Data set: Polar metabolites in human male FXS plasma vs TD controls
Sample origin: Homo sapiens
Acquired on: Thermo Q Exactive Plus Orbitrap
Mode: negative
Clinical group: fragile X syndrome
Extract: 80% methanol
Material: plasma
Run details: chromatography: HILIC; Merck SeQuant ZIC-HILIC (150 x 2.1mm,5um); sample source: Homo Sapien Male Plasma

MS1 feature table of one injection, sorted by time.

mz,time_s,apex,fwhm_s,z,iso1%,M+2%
94.003,937,3.0e5,12,-,-,-
84.019,937,1.0e5,30,-,-,-
126.030,937,1.0e5,17,-,-,-
155.036,937,1.0e5,33,-,-,-
97.003,937,1.0e5,17,-,-,-
118.004,937,9.8e4,23,-,-,-
176.082,937,9.5e4,29,-,-,-
79.029,937,9.4e4,19,-,-,-
94.040,937,9.3e4,20,-,-,-
215.093,937,8.3e4,16,-,-,-
115.029,937,8.0e4,13,-,-,-
219.088,937,7.6e4,7,-,-,-
207.088,937,7.2e4,10,-,-,-
168.041,937,7.0e4,29,-,-,-
167.045,937,7.0e4,7,-,-,-
215.057,937,6.7e4,13,-,-,-
131.034,941,7.6e5,12,-,-,-
118.050,943,6.6e4,45,-,-,-
165.019,943,6.6e4,43,-,-,-
172.965,944,7.6e4,12,-,-,-
343.995,946,4.1e5,4,-,-,-
466.870,950,1.8e5,87,-,-,-
172.965,950,8.4e4,10,-,-,-
115.029,951,7.2e4,6,-,-,-
147.030,953,1.8e5,36,-,-,-
95.013,957,7.9e4,58,-,-,-
172.950,957,7.8e4,6,-,-,-
485.880,957,2.5e5,93,-,-,-
486.878,959,1.8e5,92,-,-,-
114.935,959,7.8e4,52,-,-,-
172.965,960,7.8e4,6,-,-,-
562.858,961,2.5e5,97,1,31,25
190.062,961,1.4e5,19,-,-,-
192.078,961,1.1e5,9,-,-,-
115.029,961,1.0e5,12,-,-,-
212.057,961,1.0e5,7,-,-,-
220.084,961,9.5e4,3,-,-,-
172.949,961,8.3e4,12,-,-,-
115.014,961,7.8e4,12,-,-,-
188.093,961,7.8e4,26,-,-,-
206.068,961,7.2e4,6,-,-,-
131.035,967,8.9e5,7,-,-,-
94.040,967,9.4e4,14,-,-,-
182.056,967,7.6e4,10,-,-,-
153.066,967,7.2e4,42,-,-,-
640.836,968,7.1e4,94,1,39,-
84.027,975,7.6e4,17,-,-,-
137.054,975,7.5e4,9,-,-,-
194.056,975,7.4e4,12,-,-,-
139.014,975,7.0e4,9,-,-,-
172.950,976,8.5e4,12,-,-,-
212.057,983,8.6e4,12,-,-,-
135.038,983,8.0e4,13,-,-,-
137.054,983,6.7e4,6,-,-,-
